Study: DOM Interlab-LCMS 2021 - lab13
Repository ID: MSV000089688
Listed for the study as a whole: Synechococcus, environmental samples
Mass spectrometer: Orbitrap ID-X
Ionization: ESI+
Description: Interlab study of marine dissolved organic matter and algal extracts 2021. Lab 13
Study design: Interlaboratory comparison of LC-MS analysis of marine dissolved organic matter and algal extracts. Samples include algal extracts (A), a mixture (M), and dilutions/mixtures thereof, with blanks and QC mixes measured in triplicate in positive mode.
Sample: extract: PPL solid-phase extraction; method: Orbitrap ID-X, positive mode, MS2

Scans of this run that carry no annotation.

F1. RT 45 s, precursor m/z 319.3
strong (>30%): 91.1 205.2 165.1
medium (5-30%): 81.0 319.5 319.5 173.5 251.2 319.4
weak (<5%): 319.5 269.2 206.2 173.5 279.2

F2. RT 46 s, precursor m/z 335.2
strong (>30%): 91.1 199.2 335.4
medium (5-30%): 165.1 277.4 335.5 83.0 221.2 335.6 173.5 81.0 267.2 335.5 227.1 295.2 335.6 159.1 173.5 271.2
weak (<5%): 335.5 253.2 167.2

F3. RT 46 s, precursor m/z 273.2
strong (>30%): 91.1
medium (5-30%): 205.2 273.4 165.1
weak (<5%): 209.2 273.5

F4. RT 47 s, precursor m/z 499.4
strong (>30%): 363.4 439.6
medium (5-30%): 81.0 431.4 364.4 453.4 441.6 83.0 257.1 197.1
weak (<5%): 255.1 379.4 440.6 199.1 165.1 499.4 207.1 461.6 139.0 223.1 385.4 277.4

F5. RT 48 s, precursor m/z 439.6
strong (>30%): 439.6
medium (5-30%): 277.4
weak (<5%): 278.4 363.4 379.4 81.0 165.1 381.4

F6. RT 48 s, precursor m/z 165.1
strong (>30%): 165.1
medium (5-30%): 165.1 103.1 63.0 101.1 165.3 85.1 63.1 165.2 57.1 165.3 100.1 165.2 137.2
weak (<5%): 119.2 91.1 119.2 165.2 97.1 165.3 109.2 165.2

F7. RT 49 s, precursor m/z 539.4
strong (>30%): 363.4
medium (5-30%): 365.5 364.4 421.4 165.1 423.4 539.7 539.7
weak (<5%): 365.4 277.4 285.2 539.6 363.5 481.6 363.4 422.4 423.6 481.4 81.0 173.5 539.8 366.5

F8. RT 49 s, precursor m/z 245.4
strong (>30%): 245.4 186.3
medium (5-30%): 230.3 72.2 209.3 137.2
weak (<5%): 184.3 150.2 199.3 245.4 151.2 197.3 163.2 227.3 168.3 170.2

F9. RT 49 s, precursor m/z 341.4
strong (>30%): 115.2 341.4 231.2
medium (5-30%): 249.3 149.2 213.2
weak (<5%): 116.2 165.1 147.1

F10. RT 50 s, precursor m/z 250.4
strong (>30%): 104.2
medium (5-30%): 132.2
weak (<5%): 60.1 73.1 86.2 57.1

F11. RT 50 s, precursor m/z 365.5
strong (>30%): 365.5
medium (5-30%): 365.4 203.3
weak (<5%): 365.6 173.5 138.2 365.5 126.2 204.3 365.6 160.3 347.4 305.4 347.5 347.5 98.2 111.2 365.5 85.1 81.0 165.1 97.1

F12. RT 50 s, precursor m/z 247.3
strong (>30%): 247.3
medium (5-30%): 247.4 99.1 247.4 247.4 72.2 111.2 247.4 247.3 173.2
weak (<5%): 128.2 146.2 188.3 139.2 247.4 86.1 232.3 169.3 69.1 165.1 97.1 85.1

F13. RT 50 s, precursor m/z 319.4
strong (>30%): 319.4 319.5
medium (5-30%): 319.5 245.4 93.1 75.1 319.5 301.4 191.2 301.4 109.1 173.5 287.4 319.4
weak (<5%): 85.1 127.2 215.3 128.2 99.1 83.1 278.4 287.4

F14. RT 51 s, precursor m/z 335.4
strong (>30%): 93.1 277.4 191.2 75.1 335.4
medium (5-30%): 127.2 209.2 109.1 265.3 335.5 335.5 85.1 319.4 278.4 81.1 174.3 173.5 99.1 335.5 175.3 110.2 335.6

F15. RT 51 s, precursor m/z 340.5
strong (>30%): 115.2 231.2
medium (5-30%): 249.3 149.2 213.2 340.5
weak (<5%): 162.2 308.4 147.1 146.2 207.3 157.2 322.5

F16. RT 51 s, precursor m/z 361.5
strong (>30%): 361.5
medium (5-30%): 269.4 328.5 296.4 346.5
weak (<5%): 268.4 244.3 315.4 184.3 297.4 270.4 331.5 293.4 287.4 213.3 255.4

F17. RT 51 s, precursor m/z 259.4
strong (>30%): 259.4
medium (5-30%): 184.3 244.3 213.3 185.3 223.3
weak (<5%): 212.3 151.2 199.3 208.3 163.2 211.3 170.2 241.4 214.3 183.3

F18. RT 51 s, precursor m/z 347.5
strong (>30%): 347.5
medium (5-30%): 255.4 288.4 211.3 314.4
weak (<5%): 186.3 270.4 332.5 282.4 269.4 279.4 317.4 254.3 238.3 257.4 244.3

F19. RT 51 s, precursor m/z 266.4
strong (>30%): 266.4
medium (5-30%): 103.1 57.1 73.1
weak (<5%): 104.2 75.1 266.4 101.2 60.1 147.2 175.2 248.4 266.4 177.3 101.1 131.2 69.1 85.1

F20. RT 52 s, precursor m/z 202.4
strong (>30%): 202.4 102.2
medium (5-30%): 62.1 85.1
weak (<5%): 123.2 84.2 57.1 81.2 146.3

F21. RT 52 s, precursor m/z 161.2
strong (>30%): 161.2 99.1 71.1
medium (5-30%): 61.1 138.2
weak (<5%): 69.1

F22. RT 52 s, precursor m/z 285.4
strong (>30%): 285.4
medium (5-30%): 197.3 270.4 239.3 252.4 224.3 225.3 239.4
weak (<5%): 226.4 210.3 195.3 244.3 253.4 270.4 138.2 193.3

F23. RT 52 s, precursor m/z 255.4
strong (>30%): 85.1 61.1 91.1 57.1 93.1 97.1 255.4 75.1 73.1 145.2
medium (5-30%): 127.2 163.2 69.1 255.4 173.5 255.4 115.2 99.1 255.4 111.2 55.1
weak (<5%): 255.3

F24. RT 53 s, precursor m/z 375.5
strong (>30%): 375.5
medium (5-30%): 331.5 316.4 244.3
weak (<5%): 257.4 310.4 256.4 360.5 342.5 311.4 315.4 283.4 285.4 184.3 332.5 138.2 85.1 145.2 127.2 375.5 375.4

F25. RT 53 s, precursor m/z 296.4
strong (>30%): 296.4
medium (5-30%): 296.5 158.2 148.2 74.1 204.3 130.2 278.4 144.2
weak (<5%): 173.5 264.4 103.1 296.4 102.2 116.2 176.3 130.2 73.1 85.1 97.1 127.2 69.1

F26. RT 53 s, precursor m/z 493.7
strong (>30%): 493.7
medium (5-30%): 347.5 361.5 395.4
weak (<5%): 269.4 348.5 362.5 401.6 173.5 126.2 293.4 333.5 493.5 413.4 245.4 165.9 258.4 313.5 114.3 279.4 79.1 80.0

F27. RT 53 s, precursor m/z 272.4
strong (>30%): 85.1 91.1 93.1 145.2 57.1 97.1 61.1 163.2 272.4 231.3 75.1 127.2 272.4 272.4
medium (5-30%): 73.1 272.5 104.2 272.4 173.5 70.1 209.2 72.2

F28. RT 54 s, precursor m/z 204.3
strong (>30%): 138.2 126.2 84.1 144.2
medium (5-30%): 96.1 98.2 204.3 204.3 204.3 97.1 168.2 61.1 186.3 85.1 60.1 204.3 69.1 71.1 204.4 204.4 145.2 109.1

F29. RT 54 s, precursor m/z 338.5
strong (>30%): 338.5 174.3 160.3
medium (5-30%): 338.5 293.3 306.5 93.1 74.1 118.2 88.2 85.1 192.3 130.2 75.1 320.5 149.2 127.2 113.2 132.2 109.1 98.2 131.1

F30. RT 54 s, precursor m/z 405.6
strong (>30%): 405.6
medium (5-30%): 387.5 173.5 357.5 174.3 259.4 245.4 342.5 295.4 372.5 365.5 364.4
weak (<5%): 405.5 126.2 388.5 405.6 294.4 384.7 85.1 301.0 206.2 247.3

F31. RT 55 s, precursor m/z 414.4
strong (>30%): 373.4 173.5
medium (5-30%): 199.2 263.2 299.2 233.2 231.2 337.3 165.1 313.3 207.2 281.2 374.4 386.4 379.6 109.4 322.1 338.4 266.2 197.2 225.1 115.8

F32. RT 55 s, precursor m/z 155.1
strong (>30%): 114.1 73.0 91.0 132.1
medium (5-30%): 109.1 155.1 114.2 155.3 95.1
weak (<5%): 81.2 127.2 67.1 73.1 109.2 155.2 155.2 146.1 95.2 105.1 150.1 155.3 55.1

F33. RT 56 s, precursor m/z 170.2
strong (>30%): 115.1 128.2 111.2 83.1 129.1 170.3 56.0 84.1 170.3 110.2 55.1 97.1
medium (5-30%): 82.1 86.1 152.2 170.2 147.1 152.3 93.1 112.2 60.1 114.1

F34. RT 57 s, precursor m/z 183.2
strong (>30%): 114.1 132.1
medium (5-30%): 73.0 160.1 142.1 57.0 91.0 119.1 123.2 155.1
weak (<5%): 183.3 95.2 142.1 81.2 151.2 183.2 60.0 109.2 67.1 146.1 165.3

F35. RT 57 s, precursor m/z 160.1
strong (>30%): 132.1 114.1
medium (5-30%): 116.1 57.0 73.0 150.1 91.0 160.3 160.2 142.2 60.1 74.1 86.1
weak (<5%): 100.2 71.0 101.2 98.2 82.1 59.1 155.1 102.2 84.1

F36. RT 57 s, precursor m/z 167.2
strong (>30%): 85.0
medium (5-30%): 103.1 107.2 57.1 121.1 167.3 79.1 149.2 139.2 57.0 109.2 93.2 167.2 121.2 95.1 144.1 167.2 149.2
weak (<5%): 126.1 75.1 81.2 121.2

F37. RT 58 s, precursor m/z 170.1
strong (>30%): 115.1 129.1 56.0 128.2 97.1
medium (5-30%): 83.1 111.2 170.3 147.1 84.1 110.2 170.2 82.1 170.3 152.2 55.1
weak (<5%): 93.1 60.1 112.2 56.1 138.1 86.1

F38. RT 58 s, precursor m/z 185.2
strong (>30%): 85.0
medium (5-30%): 103.1 118.1 144.1 121.1 117.1 125.2 84.1 97.2 126.1 162.2 79.1 167.3 107.2 153.2
weak (<5%): 111.2 121.1 55.1 149.2 93.2 121.2 125.2

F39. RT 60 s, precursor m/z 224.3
strong (>30%): 114.1 160.1 132.1 224.4 142.1
medium (5-30%): 93.2 165.2 73.0 121.2 79.1 57.0 156.1 91.0 155.1
weak (<5%): 178.1 224.3 58.1 224.4 91.1 201.2 183.2 224.4

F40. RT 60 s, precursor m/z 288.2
strong (>30%): 288.5 70.1 209.1 175.3
medium (5-30%): 288.4 237.1 227.1 265.1 288.5 87.1 271.4 72.2 173.5 191.1 86.1 60.1 288.4 143.2 288.4 112.2 86.2 121.1

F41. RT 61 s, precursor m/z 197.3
strong (>30%): 197.3 179.3 197.3 114.1 133.2 73.0 137.2 107.2 135.3
medium (5-30%): 197.3 91.0 179.3 119.2 123.2 115.1 161.3 81.2 93.2 132.1 115.1 109.2 137.2

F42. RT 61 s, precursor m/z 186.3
strong (>30%): 138.2 144.2 126.2
medium (5-30%): 186.3 98.2 186.3 96.1 84.1 168.2 186.3 97.1 168.3 109.1 70.1 60.1 80.1 69.1 81.1 126.2 128.2 127.2
weak (<5%): 85.0

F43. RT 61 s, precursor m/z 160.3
strong (>30%): 114.1 132.1 160.3 86.1 84.1 74.1 100.2 101.2 57.0 73.0 83.1 98.2
medium (5-30%): 60.1 82.1 59.1 99.1 91.0 56.1 72.1 116.1 128.2 142.2

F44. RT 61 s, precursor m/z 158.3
strong (>30%): 158.3 58.1
medium (5-30%): 98.2 158.3 158.2 102.2 102.2 57.1 84.2 85.1 123.2
weak (<5%): 97.1 70.1 125.1 107.1 140.2 95.2 81.2 112.2 130.1 112.1 79.1

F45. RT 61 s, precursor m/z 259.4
strong (>30%): 259.4
medium (5-30%): 244.3 184.3 213.3 185.3
weak (<5%): 223.3 212.3 151.2 163.2 199.3 208.3 170.2 211.3 241.4 259.4 183.3

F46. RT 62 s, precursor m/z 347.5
strong (>30%): 347.5
medium (5-30%): 255.4 288.4 211.3 314.4
weak (<5%): 270.4 186.3 332.5 269.4 282.4 279.4 238.3 317.4 244.3 254.3 229.3

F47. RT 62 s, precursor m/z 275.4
strong (>30%): 275.4
medium (5-30%): 260.4 200.3 275.4 138.2
weak (<5%): 229.3 167.2 194.1 213.3 114.1 227.3 211.3 146.2 228.3 126.2 168.2 275.4 140.2 275.3 212.2 112.2

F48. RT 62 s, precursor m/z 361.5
strong (>30%): 270.4 329.5 269.4
medium (5-30%): 297.4 347.5 245.4 271.4 298.4 316.4 294.4 244.3 288.4 332.5 268.4 287.4 214.3

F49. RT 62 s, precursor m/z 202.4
strong (>30%): 202.4 102.2
medium (5-30%): 62.1 85.1
weak (<5%): 84.2 123.2 57.1 202.3 81.2 142.2 146.3 126.2 202.3 128.2 83.2 70.1

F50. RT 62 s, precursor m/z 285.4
strong (>30%): 285.4
medium (5-30%): 197.3 270.4 239.3 252.4 225.3 224.3 239.4
weak (<5%): 226.4 253.4 195.3 138.2 285.5 95.2 249.4 285.4 245.3 135.2

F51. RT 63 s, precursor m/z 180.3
strong (>30%): 180.3
medium (5-30%): 107.2 180.3 121.2 120.2
weak (<5%): 110.1 57.0 180.3 148.2 180.2 162.3 153.2 128.2 114.1 117.1 98.1 166.2

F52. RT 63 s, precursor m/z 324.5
strong (>30%): 292.4 324.5 130.2 146.2 306.5 88.1 116.2 85.1 274.4 74.1
medium (5-30%): 160.3 87.1 324.5 98.2 84.1 127.2 180.2 97.1 293.4 115.2 145.2 69.1

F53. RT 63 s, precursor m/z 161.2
strong (>30%): 99.1 161.2 71.1 138.2
medium (5-30%): 61.1 120.1 161.2
weak (<5%): 69.1 102.2 161.3 105.2 161.3 88.1 101.2 59.1

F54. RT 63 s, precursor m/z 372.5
strong (>30%): 141.2 75.1 85.1 155.2 111.2
medium (5-30%): 129.2 127.2 99.1 173.5 87.1 83.1 97.1 173.2 159.2 147.2 177.3 101.2 113.1 259.4 69.1 73.1 103.1

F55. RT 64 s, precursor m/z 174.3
strong (>30%): 174.2 114.2 174.3 174.3 84.1 98.2 115.2 73.1
medium (5-30%): 97.1 55.1 86.1 116.2 88.2 70.1 146.2 156.2 126.2 142.2 69.1 114.1 146.9 85.1

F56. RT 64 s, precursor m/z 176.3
strong (>30%): 84.1 116.2
medium (5-30%): 144.2 56.1 176.3 159.2 158.2
weak (<5%): 98.2

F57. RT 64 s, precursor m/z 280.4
strong (>30%): 280.4 248.4 280.4 280.4 280.5 280.4 230.3
medium (5-30%): 280.4 126.2 262.4 173.5 220.3 212.3 104.2 194.1 74.1 144.2 146.2 155.2 139.2 97.1 149.2

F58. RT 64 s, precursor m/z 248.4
strong (>30%): 248.4
medium (5-30%): 248.4 248.4 225.1 248.3 230.3 60.1 170.2 102.2 248.4 162.2 156.2 207.1 126.2 197.1 230.3 188.3 128.2 138.2
weak (<5%): 139.2 127.2 133.2

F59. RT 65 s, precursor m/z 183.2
strong (>30%): 114.1 132.1
medium (5-30%): 73.0 160.1 57.0 91.0 142.1 155.1 183.3 119.1
weak (<5%): 123.2 95.2 109.2 142.1 183.3

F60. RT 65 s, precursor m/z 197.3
strong (>30%): 65.1 99.1 197.3 93.1 129.1
medium (5-30%): 114.1 197.3 179.3 155.2 73.0 133.2 107.2 137.2 135.3 197.3 81.2 123.2 197.2 91.0 119.2 95.2 161.3

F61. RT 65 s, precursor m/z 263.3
strong (>30%): 263.4 263.4 263.4
medium (5-30%): 98.2 84.1 102.2 245.4 116.2 58.1 245.3 74.1 231.3 263.5 69.1 86.2 139.2 120.2 139.2 185.2 131.1 97.1 85.0

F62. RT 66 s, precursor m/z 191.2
strong (>30%): 65.1 99.1 93.1
medium (5-30%): 129.1 191.2 73.1 63.1 191.3 111.2 191.3
weak (<5%): 106.1 83.1 150.1 129.2 61.1 85.1 191.3 113.2 95.2 168.1

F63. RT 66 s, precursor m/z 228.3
strong (>30%): 228.3 168.3 122.2
medium (5-30%): 80.1 150.2 228.4 126.2 88.1 136.2 95.2 70.1 120.1 210.3 210.4 228.3 81.2 228.5 146.2 164.1 114.1
weak (<5%): 126.1 228.3
